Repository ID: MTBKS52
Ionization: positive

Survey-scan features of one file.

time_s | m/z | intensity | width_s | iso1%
678 | 143.964 | 2.8e1 | 7 | -
678 | 505.227 | 2.5e1 | 6 | -
678 | 115.970 | 2.2e1 | 5 | -
678 | 1353.255 | 1.2e1 | 3 | -
678 | 141.961 | 3.5e1 | 5 | -
678 | 337.255 | 2.9e1 | 7 | -
678 | 112.524 | 1.4e1 | 14 | -
679 | 113.969 | 4.4e1 | 10 | -
679 | 291.189 | 3.6e1 | 2 | -
679 | 497.289 | 2.9e1 | 3 | -
679 | 100.019 | 1.2e1 | 4 | -
679 | 182.971 | 2.2e1 | 4 | -
679 | 569.213 | 1.0e1 | 4 | -
680 | 469.206 | 5.1e1 | 5 | -
681 | 532.308 | 2.9e1 | 5 | -
681 | 130.971 | 2.5e1 | 23 | -
681 | 568.187 | 1.3e1 | 5 | -
681 | 229.040 | 1.0e1 | 8 | -
682 | 470.200 | 2.0e1 | 5 | -
682 | 602.210 | 1.3e1 | 4 | -
682 | 392.159 | 1.2e1 | 5 | -
682 | 410.172 | 1.2e1 | 4 | -
682 | 182.962 | 2.0e1 | 7 | -
682 | 100.017 | 1.3e1 | 6 | -
683 | 637.148 | 1.9e1 | 4 | -
683 | 507.250 | 1.8e1 | 3 | -
683 | 140.997 | 1.8e1 | 8 | -
683 | 632.150 | 2.5e1 | 6 | -
683 | 460.259 | 2.0e1 | 4 | -
684 | 633.168 | 3.6e1 | 6 | 33
684 | 412.196 | 3.0e1 | 14 | -
684 | 158.003 | 2.6e1 | 6 | -
684 | 543.285 | 2.0e1 | 5 | -
684 | 287.621 | 2.2e1 | 5 | -
685 | 500.246 | 2.3e1 | 10 | -
685 | 278.615 | 1.0e1 | 6 | -
685 | 527.201 | 5.0e1 | 7 | -
685 | 635.158 | 3.7e1 | 8 | -
685 | 460.247 | 3.0e1 | 2 | -
685 | 701.322 | 2.1e1 | 10 | -
685 | 502.296 | 1.2e1 | 4 | -
686 | 523.600 | 1.0e1 | 4 | -
686 | 287.115 | 1.2e1 | 6 | -
687 | 480.273 | 5.1e1 | 9 | -
687 | 337.259 | 2.5e1 | 6 | -
687 | 482.289 | 2.3e1 | 3 | -
688 | 497.284 | 5.1e1 | 11 | 41
688 | 111.525 | 2.3e1 | 6 | -
688 | 546.324 | 5.6e1 | 5 | -
688 | 515.290 | 2.2e1 | 9 | -
688 | 243.206 | 1.8e1 | 9 | -
688 | 113.018 | 1.8e1 | 8 | -
689 | 553.229 | 2.3e1 | 5 | -
689 | 1051.535 | 5.7e1 | 6 | -
689 | 1052.517 | 3.0e1 | 3 | -
689 | 288.620 | 1.5e1 | 4 | -
689 | 634.156 | 1.2e1 | 5 | -
689 | 636.179 | 1.0e1 | 4 | -
689 | 489.147 | 9.9e0 | 6 | -
690 | 158.961 | 5.3e1 | 5 | -
690 | 471.194 | 3.1e1 | 3 | -
691 | 113.969 | 3.9e1 | 19 | -
691 | 158.008 | 2.1e1 | 7 | -
691 | 111.524 | 2.1e1 | 10 | -
692 | 139.991 | 3.4e1 | 3 | -
692 | 533.320 | 3.0e1 | 11 | -
692 | 355.266 | 2.2e1 | 2 | -
692 | 286.122 | 2.0e1 | 5 | -
692 | 633.151 | 1.8e1 | 6 | -
692 | 637.168 | 1.6e1 | 3 | -
692 | 993.525 | 1.5e1 | 7 | -
692 | 569.206 | 3.2e1 | 10 | -
692 | 982.455 | 2.0e1 | 9 | -
693 | 452.212 | 4.7e1 | 12 | -
693 | 158.966 | 4.2e1 | 2 | -
693 | 507.239 | 2.2e1 | 7 | -
693 | 505.226 | 3.5e1 | 4 | -
693 | 158.004 | 2.9e1 | 6 | -
694 | 632.140 | 1.8e1 | 4 | -
694 | 143.962 | 1.7e1 | 4 | -
694 | 539.261 | 4.6e1 | 3 | -
694 | 528.209 | 2.2e1 | 4 | -
694 | 287.621 | 2.0e1 | 6 | -
694 | 1053.523 | 1.7e1 | 7 | -
695 | 560.340 | 5.3e1 | 14 | -
695 | 480.272 | 5.2e1 | 7 | -
696 | 1056.534 | 2.3e1 | 8 | -
696 | 546.758 | 1.9e1 | 5 | -
696 | 223.979 | 1.2e1 | 4 | -
696 | 117.966 | 1.1e1 | 4 | -
696 | 524.742 | 1.7e1 | 3 | -
696 | 309.178 | 1.3e1 | 5 | -
697 | 529.241 | 2.3e1 | 4 | -
697 | 452.221 | 4.3e1 | 4 | -
697 | 524.003 | 1.4e1 | 4 | -
698 | 560.350 | 2.6e1 | 5 | -
698 | 287.112 | 1.6e1 | 7 | -
698 | 596.285 | 1.6e1 | 4 | -
698 | 570.209 | 1.5e1 | 6 | -
698 | 534.303 | 1.1e1 | 5 | -
698 | 412.187 | 3.3e1 | 4 | -
698 | 619.220 | 2.4e1 | 4 | -
698 | 278.610 | 1.3e1 | 4 | -
699 | 515.295 | 2.7e1 | 5 | -
699 | 115.971 | 2.6e1 | 24 | -
699 | 511.219 | 2.1e1 | 5 | -
699 | 286.107 | 1.4e1 | 4 | -
700 | 635.155 | 3.7e1 | 7 | -
700 | 543.747 | 1.7e1 | 7 | -
700 | 516.303 | 1.0e1 | 5 | -
701 | 539.273 | 4.2e1 | 4 | -
701 | 634.147 | 1.0e1 | 6 | -
701 | 311.017 | 1.7e1 | 5 | -
701 | 101.080 | 1.1e1 | 3 | -
701 | 534.319 | 1.1e1 | 2 | -
702 | 544.239 | 1.8e1 | 4 | -
702 | 100.514 | 3.2e1 | 38 | -
702 | 110.019 | 2.9e1 | 5 | -
703 | 113.019 | 1.8e1 | 14 | -
704 | 186.963 | 3.0e1 | 5 | -
704 | 128.959 | 2.1e1 | 7 | -
704 | 158.006 | 2.1e1 | 8 | -
704 | 110.024 | 2.9e1 | 12 | -
704 | 454.268 | 2.7e1 | 4 | -
705 | 139.991 | 3.9e1 | 15 | -
705 | 165.990 | 1.2e1 | 12 | -
705 | 337.262 | 2.8e1 | 7 | -
705 | 1102.705 | 2.0e1 | 7 | -
705 | 478.256 | 1.2e1 | 5 | -
706 | 523.254 | 2.7e1 | 8 | -
706 | 158.964 | 5.4e1 | 29 | -
706 | 489.226 | 2.9e1 | 4 | -
707 | 1103.472 | 2.6e1 | 5 | -
707 | 1103.238 | 2.5e1 | 4 | -
707 | 1117.715 | 1.0e1 | 6 | -
707 | 110.024 | 3.7e1 | 12 | -
707 | 111.526 | 3.0e1 | 5 | -
709 | 280.222 | 1.6e1 | 4 | -
709 | 1114.988 | 1.4e1 | 5 | -
710 | 143.961 | 3.3e1 | 5 | -
710 | 497.314 | 2.7e1 | 3 | -
710 | 490.235 | 1.4e1 | 4 | -
710 | 140.998 | 2.9e1 | 7 | -
710 | 1102.726 | 2.7e1 | 2 | -
711 | 184.983 | 3.9e1 | 15 | -
711 | 1114.737 | 1.5e1 | 5 | -
711 | 529.230 | 1.5e1 | 5 | -
712 | 101.075 | 1.1e1 | 4 | -
712 | 130.013 | 1.0e1 | 6 | -
713 | 507.246 | 3.2e1 | 6 | -
713 | 130.971 | 1.9e1 | 10 | -
713 | 223.989 | 1.6e1 | 6 | -
714 | 143.965 | 2.8e1 | 10 | -
714 | 141.984 | 2.3e1 | 5 | -
715 | 128.957 | 2.0e1 | 6 | -
716 | 679.356 | 2.2e1 | 2 | -
716 | 141.963 | 4.7e1 | 8 | -
716 | 113.022 | 1.7e1 | 4 | -
717 | 115.969 | 2.5e1 | 6 | -
718 | 335.253 | 5.4e1 | 7 | -
718 | 139.994 | 4.3e1 | 4 | -
719 | 184.985 | 3.5e1 | 12 | -
719 | 253.046 | 1.0e1 | 5 | -
719 | 489.234 | 4.8e1 | 14 | -
719 | 110.023 | 3.1e1 | 19 | -
719 | 507.244 | 2.5e1 | 6 | -
720 | 597.274 | 1.6e1 | 5 | -
720 | 529.224 | 1.4e1 | 4 | -
720 | 156.979 | 1.1e1 | 4 | -
721 | 140.998 | 2.6e1 | 9 | -
722 | 357.257 | 1.6e1 | 6 | -
722 | 128.953 | 2.2e1 | 5 | -
722 | 241.881 | 1.9e1 | 10 | -
722 | 436.241 | 1.0e1 | 5 | -
724 | 111.525 | 3.2e1 | 31 | -
724 | 337.255 | 1.5e1 | 4 | -
724 | 580.247 | 1.3e1 | 5 | -
724 | 169.983 | 1.2e1 | 4 | -
724 | 677.326 | 1.8e1 | 7 | -
725 | 141.968 | 4.2e1 | 3 | -
725 | 456.274 | 1.4e1 | 4 | -
725 | 158.965 | 4.6e1 | 24 | -
725 | 313.885 | 1.1e1 | 6 | -
726 | 113.969 | 3.7e1 | 32 | -
726 | 579.263 | 5.0e1 | 6 | -
726 | 113.020 | 1.9e1 | 7 | -
726 | 436.249 | 1.3e1 | 5 | -
727 | 158.004 | 2.2e1 | 7 | -
727 | 101.078 | 1.2e1 | 4 | -
727 | 672.368 | 1.0e1 | 4 | -
727 | 141.003 | 1.9e1 | 3 | -
727 | 141.990 | 1.7e1 | 6 | -
727 | 145.953 | 1.2e1 | 5 | -
728 | 579.255 | 4.8e1 | 7 | -
729 | 455.273 | 5.6e1 | 9 | -
729 | 158.007 | 2.4e1 | 4 | -
730 | 112.522 | 2.4e1 | 11 | -
730 | 143.963 | 2.5e1 | 3 | -
730 | 130.972 | 1.5e1 | 2 | -
731 | 112.969 | 1.2e1 | 6 | -
